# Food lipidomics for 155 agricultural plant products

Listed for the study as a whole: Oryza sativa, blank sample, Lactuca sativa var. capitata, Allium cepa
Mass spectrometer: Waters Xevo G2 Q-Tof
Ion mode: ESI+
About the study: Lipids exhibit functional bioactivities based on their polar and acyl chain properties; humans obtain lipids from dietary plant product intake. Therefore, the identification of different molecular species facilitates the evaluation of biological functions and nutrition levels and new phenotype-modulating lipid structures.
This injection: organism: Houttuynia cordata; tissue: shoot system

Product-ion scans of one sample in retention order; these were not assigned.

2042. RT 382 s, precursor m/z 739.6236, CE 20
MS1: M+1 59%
ProductMz	int [%]
155.1413	37
199.1697	41
361.3058	39
362.3138	10
387.3271	100
388.3295	31
413.3400	13
567.4771	36
721.6285	13
739.6239	33

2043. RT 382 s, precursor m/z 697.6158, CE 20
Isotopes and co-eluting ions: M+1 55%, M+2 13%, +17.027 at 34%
ProductMz	int [%]
417.3142	4
417.3384	35
418.3445	13
543.4789	100
544.4775	48
545.4711	7

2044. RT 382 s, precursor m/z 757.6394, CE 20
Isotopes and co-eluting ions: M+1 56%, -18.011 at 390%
ProductMz	int [%]
155.1377	63
184.0743	60
361.3071	76
389.3485	36
569.4501	30
739.6189	100
739.6531	58
740.6393	46
740.6812	32
741.6600	34

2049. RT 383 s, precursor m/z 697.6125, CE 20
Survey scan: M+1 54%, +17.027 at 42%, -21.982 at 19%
ProductMz	int [%]
263.2009	5
417.3357	28
418.3405	10
543.4767	100
544.4829	50
545.4796	7

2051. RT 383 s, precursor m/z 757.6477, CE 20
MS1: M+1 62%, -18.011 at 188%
ProductMz	int [%]
184.0720	100
361.3116	62
362.3062	34
375.3347	47
569.4623	50
739.6176	95
739.6479	89
739.6791	54
740.6502	77
741.6257	34

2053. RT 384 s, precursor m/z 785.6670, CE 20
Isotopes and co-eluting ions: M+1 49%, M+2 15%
ProductMz	int [%]
184.0726	78
184.0806	29
361.3152	100
362.3127	22
389.3371	53
415.3224	29
739.6147	55
767.6411	43
767.6806	28
768.6752	32

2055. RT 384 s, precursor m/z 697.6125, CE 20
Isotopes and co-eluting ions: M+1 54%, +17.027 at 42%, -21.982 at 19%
ProductMz	int [%]
417.3349	26
418.3399	9
543.4769	100
544.4774	41
545.4864	7

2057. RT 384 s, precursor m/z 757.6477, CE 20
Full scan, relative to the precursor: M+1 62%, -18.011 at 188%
ProductMz	int [%]
155.1439	30
184.0770	58
361.3080	74
389.3355	51
415.3179	22
739.5989	27
739.6319	100
740.6271	41
740.6746	47
741.6474	25

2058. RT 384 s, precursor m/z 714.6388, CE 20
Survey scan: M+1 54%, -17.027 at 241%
ProductMz	int [%]
155.1415	4
403.3150	5
417.3313	33
418.3465	7
515.4271	4
515.4616	4
543.3955	6
543.4756	100
544.4817	38

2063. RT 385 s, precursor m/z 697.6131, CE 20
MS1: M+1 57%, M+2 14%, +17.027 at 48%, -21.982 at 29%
ProductMz	int [%]
361.3145	6
417.3340	30
418.3321	10
543.4794	100
544.4434	5
544.4836	47
545.4892	4
571.5037	6

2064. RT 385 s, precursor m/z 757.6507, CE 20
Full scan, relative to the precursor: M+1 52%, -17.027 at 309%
ProductMz	int [%]
155.1456	44
184.0740	58
223.1779	51
361.3073	58
415.3138	30
721.6066	49
739.6301	100
739.6735	41
740.6316	35
740.6661	38

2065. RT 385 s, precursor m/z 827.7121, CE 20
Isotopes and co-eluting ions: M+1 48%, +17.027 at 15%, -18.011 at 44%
ProductMz	int [%]
361.3146	19
389.3265	14
513.3920	12
593.4722	13
689.6322	27
689.6603	16
792.7000	15
809.7034	100
810.7066	41
811.7075	30

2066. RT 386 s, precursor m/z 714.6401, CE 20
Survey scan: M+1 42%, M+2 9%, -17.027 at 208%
ProductMz	int [%]
270.2379	20
290.2484	8
417.3310	24
418.3357	9
543.4156	8
543.4777	100
544.4904	68
545.4567	19
545.4959	7
548.4264	7

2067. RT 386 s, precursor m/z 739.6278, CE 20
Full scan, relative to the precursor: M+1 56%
ProductMz	int [%]
155.1435	7
199.1681	18
361.3093	100
362.3144	29
387.3246	62
388.3289	16
413.3407	6
567.4775	31
568.4827	14
585.4923	7

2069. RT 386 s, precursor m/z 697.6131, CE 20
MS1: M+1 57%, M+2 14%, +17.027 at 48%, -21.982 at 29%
ProductMz	int [%]
199.1206	5
263.1983	4
361.2975	7
362.3260	4
417.3333	31
532.7013	5
543.4760	100
544.4803	37
545.4854	4

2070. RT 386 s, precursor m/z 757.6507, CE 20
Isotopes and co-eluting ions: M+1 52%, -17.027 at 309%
ProductMz	int [%]
184.0726	44
361.3063	69
361.3207	59
389.3250	30
389.3434	67
457.3277	62
551.4468	59
739.6225	99
739.6542	100
740.6501	91

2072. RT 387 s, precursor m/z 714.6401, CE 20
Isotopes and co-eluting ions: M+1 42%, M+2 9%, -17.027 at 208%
ProductMz	int [%]
413.3371	7
417.3248	8
417.3503	18
541.4549	7
543.4717	100
543.5002	22
544.4761	19
599.4953	11
601.4963	9
601.5236	14

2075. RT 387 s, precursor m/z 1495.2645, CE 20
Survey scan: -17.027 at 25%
ProductMz	int [%]
361.3105	26
387.3237	6
567.4766	7
585.4932	5
739.6234	100
740.6261	48
741.6410	4

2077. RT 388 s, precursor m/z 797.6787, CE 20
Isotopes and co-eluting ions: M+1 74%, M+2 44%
ProductMz	int [%]
155.1429	20
199.1658	15
361.3143	100
362.2942	12
362.3163	25
387.3208	47
429.3362	13
567.4785	24
739.6127	44
781.6850	14

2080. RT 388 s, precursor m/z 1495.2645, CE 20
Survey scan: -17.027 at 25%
ProductMz	int [%]
361.3107	21
387.3265	7
567.4752	11
585.4750	8
739.6215	100
740.6286	41

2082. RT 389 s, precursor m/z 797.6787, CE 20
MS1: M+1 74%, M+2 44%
ProductMz	int [%]
155.1445	9
361.3120	100
387.3352	10
389.3514	15
567.4725	10
739.5960	10
739.6295	28
740.6302	15
753.6386	13
781.6512	12

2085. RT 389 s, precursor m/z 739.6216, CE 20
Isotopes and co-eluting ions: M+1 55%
ProductMz	int [%]
155.1437	10
199.1692	20
361.3100	100
362.3138	25
387.3235	58
388.3314	14
567.4774	31
568.4773	14
585.4862	7
739.6270	12

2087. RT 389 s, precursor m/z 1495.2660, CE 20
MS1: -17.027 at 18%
ProductMz	int [%]
155.1425	7
361.3049	35
361.3272	7
362.3127	5
387.3217	6
567.4645	6
585.4808	9
739.6252	100
740.6305	37
741.6215	8

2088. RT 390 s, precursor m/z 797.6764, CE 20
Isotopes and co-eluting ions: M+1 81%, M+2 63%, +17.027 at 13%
ProductMz	int [%]
361.3102	100
361.3293	20
362.3088	28
387.3180	27
387.3353	19
397.2989	20
568.4873	33
739.5933	43
739.6298	27
753.6270	18

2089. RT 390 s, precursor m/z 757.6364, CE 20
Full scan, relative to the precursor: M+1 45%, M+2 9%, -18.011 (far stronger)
ProductMz	int [%]
155.1441	40
184.0736	96
361.3022	100
415.3184	86
567.4802	37
569.4565	54
739.5320	37
739.6020	70
739.6366	83
740.6277	89

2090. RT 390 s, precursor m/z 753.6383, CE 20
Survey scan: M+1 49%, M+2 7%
ProductMz	int [%]
155.1439	100
199.1696	63
375.3252	88
387.3195	74
387.3340	90
388.3191	56
401.3338	87
401.3501	66
402.3393	45
581.4837	73

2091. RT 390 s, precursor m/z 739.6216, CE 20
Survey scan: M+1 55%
ProductMz	int [%]
155.1426	8
199.1693	21
361.3093	100
362.3125	25
387.3252	57
388.3270	16
567.4775	31
568.4877	15
585.4891	6
739.6191	9

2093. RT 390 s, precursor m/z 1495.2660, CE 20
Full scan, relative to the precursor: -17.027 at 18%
ProductMz	int [%]
361.3072	14
739.6245	100
740.6328	30
741.6183	6

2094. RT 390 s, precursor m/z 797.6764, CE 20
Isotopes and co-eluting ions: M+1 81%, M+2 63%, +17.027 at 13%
ProductMz	int [%]
361.3077	100
362.3322	38
387.3211	37
415.3243	19
523.4443	23
566.4503	28
597.4839	24
739.6432	26
740.6025	18
754.6463	27

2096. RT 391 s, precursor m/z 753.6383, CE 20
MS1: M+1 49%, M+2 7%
ProductMz	int [%]
155.1440	29
199.1655	31
361.3071	23
375.3262	34
387.3239	70
388.3297	22
401.3370	100
567.4703	17
581.4996	16
753.6452	17

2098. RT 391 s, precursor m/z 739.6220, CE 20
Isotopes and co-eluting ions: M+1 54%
ProductMz	int [%]
155.1442	6
199.1684	15
361.3090	100
362.3123	23
387.3243	45
388.3218	14
567.4790	34
568.4639	7
568.4954	8
739.6173	18

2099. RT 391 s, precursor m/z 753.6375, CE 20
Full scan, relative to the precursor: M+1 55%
ProductMz	int [%]
155.1435	24
199.1683	38
361.3083	30
375.3282	26
387.3257	76
388.3320	30
401.3399	100
402.3414	32
581.4940	42
582.4962	18

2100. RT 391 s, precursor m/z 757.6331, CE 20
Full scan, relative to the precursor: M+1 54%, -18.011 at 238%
ProductMz	int [%]
155.1435	35
361.3101	55
362.3070	29
415.3252	36
551.4484	22
567.4745	23
569.4687	32
721.6205	21
739.6237	100
740.6172	56

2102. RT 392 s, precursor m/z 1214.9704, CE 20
ProductMz	int [%]
575.5033	100
576.5092	38
577.5162	6
641.4695	5
1060.7726	4
1060.8131	8
1060.8590	9
1061.8282	10
1214.9839	43

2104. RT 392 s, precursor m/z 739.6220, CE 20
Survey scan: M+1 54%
ProductMz	int [%]
155.1427	13
199.1727	23
361.3097	100
362.3125	17
387.3163	18
387.3313	39
388.3257	17
567.4599	14
567.4854	26
739.6279	20

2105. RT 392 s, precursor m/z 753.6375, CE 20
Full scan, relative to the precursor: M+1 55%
ProductMz	int [%]
155.1430	27
199.1689	39
361.3181	19
375.3260	37
387.3241	100
388.3298	30
401.3394	91
402.3459	21
567.4800	19
581.5013	33

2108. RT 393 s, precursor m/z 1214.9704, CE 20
ProductMz	int [%]
332.1949	5
486.3370	7
575.5032	100
576.5005	41
577.5043	4
640.4822	5
1060.8250	13
1060.9207	6
1214.9775	52

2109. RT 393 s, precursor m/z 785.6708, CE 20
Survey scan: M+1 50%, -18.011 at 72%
ProductMz	int [%]
155.1440	62
184.0807	50
361.3208	100
387.3348	69
389.3282	52
390.3411	73
443.3525	48
567.4706	57
740.6475	55
767.6719	69

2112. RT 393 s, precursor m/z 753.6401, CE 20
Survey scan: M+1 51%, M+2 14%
ProductMz	int [%]
155.1442	50
199.1702	44
361.3121	45
362.3079	18
387.3255	89
388.3357	22
389.3268	21
401.3419	100
427.3586	18
581.4854	38

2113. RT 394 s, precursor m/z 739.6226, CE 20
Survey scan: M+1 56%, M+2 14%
ProductMz	int [%]
155.1392	21
155.1473	20
361.3124	89
415.3210	48
457.3374	21
551.4492	35
569.4522	24
721.5962	18
722.6086	19
739.6199	100

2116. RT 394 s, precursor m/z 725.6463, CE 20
ProductMz	int [%]
361.3062	100
362.3089	29
365.3371	15
389.3449	31
390.3354	13
512.6934	14
557.4913	13
571.4962	19
571.5348	14
725.6414	19

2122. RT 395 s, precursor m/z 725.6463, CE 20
ProductMz	int [%]
361.3049	100
362.3144	30
389.3404	35
390.3457	16
417.3374	17
543.4871	13
557.4836	16
557.5063	19
571.4973	12
725.6532	22

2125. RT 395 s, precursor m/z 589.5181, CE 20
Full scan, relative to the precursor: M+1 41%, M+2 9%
ProductMz	int [%]
123.0413	2
127.0399	3
139.0272	3
139.0397	21
140.0400	3
153.0566	2
155.0358	16
165.0549	4
571.5424	3
589.5190	100

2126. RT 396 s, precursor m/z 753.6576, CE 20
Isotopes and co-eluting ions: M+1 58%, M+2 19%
ProductMz	int [%]
155.1454	100
199.1700	38
361.3242	37
363.3314	73
375.3195	42
387.3147	37
387.3343	59
581.4901	47
582.5120	37
599.5452	48

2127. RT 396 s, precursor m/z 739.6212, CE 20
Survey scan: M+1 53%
ProductMz	int [%]
155.1468	34
297.2045	27
361.3061	63
362.3173	25
415.3179	41
551.4389	38
567.4788	43
569.4460	42
569.4709	24
739.6129	100

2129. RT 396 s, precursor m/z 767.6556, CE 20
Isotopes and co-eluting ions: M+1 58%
ProductMz	int [%]
155.1433	51
233.1859	100
361.3094	94
387.3092	60
390.3037	97
390.3401	54
413.3383	77
415.3649	67
597.4887	52
614.5361	48

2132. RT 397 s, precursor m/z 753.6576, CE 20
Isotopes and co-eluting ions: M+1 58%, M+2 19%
ProductMz	int [%]
155.1445	26
361.3139	26
363.3297	100
375.3283	25
387.3168	36
389.3337	30
391.3619	35
401.3482	24
552.4180	31
735.6573	28

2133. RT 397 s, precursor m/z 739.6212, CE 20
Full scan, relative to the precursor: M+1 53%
ProductMz	int [%]
137.1332	15
155.1456	19
361.2987	21
361.3173	28
415.3323	53
568.4492	15
569.4662	14
571.4988	15
721.6230	24
739.6207	100

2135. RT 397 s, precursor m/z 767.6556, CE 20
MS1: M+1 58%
ProductMz	int [%]
233.1945	22
361.3083	21
361.3245	17
387.3262	13
389.3175	15
441.3698	14
581.4948	14
597.4911	19
749.6506	15
767.6509	100

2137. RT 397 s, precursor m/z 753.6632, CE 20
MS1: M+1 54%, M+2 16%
ProductMz	int [%]
199.1714	45
361.3115	100
363.3228	76
375.3331	89
387.3257	71
391.3585	54
401.3433	90
581.4942	90
698.6207	62
735.6620	33

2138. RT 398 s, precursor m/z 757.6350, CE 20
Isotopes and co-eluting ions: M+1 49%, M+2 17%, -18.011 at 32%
ProductMz	int [%]
155.1431	23
184.0714	27
361.3138	46
362.3120	15
415.3199	44
551.4505	19
567.4644	12
570.4657	20
739.6191	100
740.6257	47

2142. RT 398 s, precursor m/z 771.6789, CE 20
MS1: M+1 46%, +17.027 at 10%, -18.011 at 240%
ProductMz	int [%]
163.1508	21
361.3101	36
363.3220	26
389.3206	30
389.3457	29
391.3546	19
417.3714	56
599.5426	24
753.6664	100
754.6753	59

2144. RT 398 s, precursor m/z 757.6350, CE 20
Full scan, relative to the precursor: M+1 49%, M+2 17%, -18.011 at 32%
ProductMz	int [%]
155.1423	26
184.0770	29
361.3068	38
551.4452	25
567.4648	37
683.6658	22
739.6109	100
739.6467	54
740.6218	52
741.6324	21

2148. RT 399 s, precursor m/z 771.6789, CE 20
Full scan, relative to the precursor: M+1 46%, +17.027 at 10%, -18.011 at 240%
ProductMz	int [%]
265.2443	43
361.3153	100
363.3423	53
389.3296	86
417.3343	46
417.3672	37
571.5245	61
753.6464	87
753.6837	87
754.6788	95

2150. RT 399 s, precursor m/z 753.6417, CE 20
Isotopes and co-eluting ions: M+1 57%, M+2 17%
ProductMz	int [%]
199.1705	30
361.3105	100
362.3131	31
375.3256	96
376.3300	28
387.3262	47
401.3408	66
402.3467	21
581.4929	60
753.6502	31

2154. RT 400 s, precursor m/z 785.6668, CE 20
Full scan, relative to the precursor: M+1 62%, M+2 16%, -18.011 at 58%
ProductMz	int [%]
155.1490	25
184.0739	19
361.3065	38
389.3421	30
443.3493	16
579.4703	16
749.6239	14
750.6603	14
767.6534	100
768.6580	72

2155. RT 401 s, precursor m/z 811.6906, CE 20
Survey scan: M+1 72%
ProductMz	int [%]
361.2974	71
361.3146	100
375.3169	65
375.3361	88
387.3271	46
389.3333	86
401.3421	41
443.3445	47
753.6475	82
767.6585	66

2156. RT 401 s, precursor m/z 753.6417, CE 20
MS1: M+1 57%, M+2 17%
ProductMz	int [%]
199.1693	18
361.3095	100
362.3138	25
375.3244	99
376.3300	28
387.3283	66
388.3304	17
401.3421	51
581.4952	37
582.4930	19

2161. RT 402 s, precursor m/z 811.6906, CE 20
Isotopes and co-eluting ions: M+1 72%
ProductMz	int [%]
361.3049	100
361.3230	48
375.3244	72
387.3296	50
401.3378	49
485.3790	38
595.5007	39
754.6386	33
767.6414	99
768.6553	42

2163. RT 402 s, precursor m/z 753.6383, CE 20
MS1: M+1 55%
ProductMz	int [%]
155.1448	18
199.1687	29
361.3102	97
362.3173	23
375.3247	100
376.3303	38
387.3282	58
401.3310	29
401.3506	18
581.4935	42
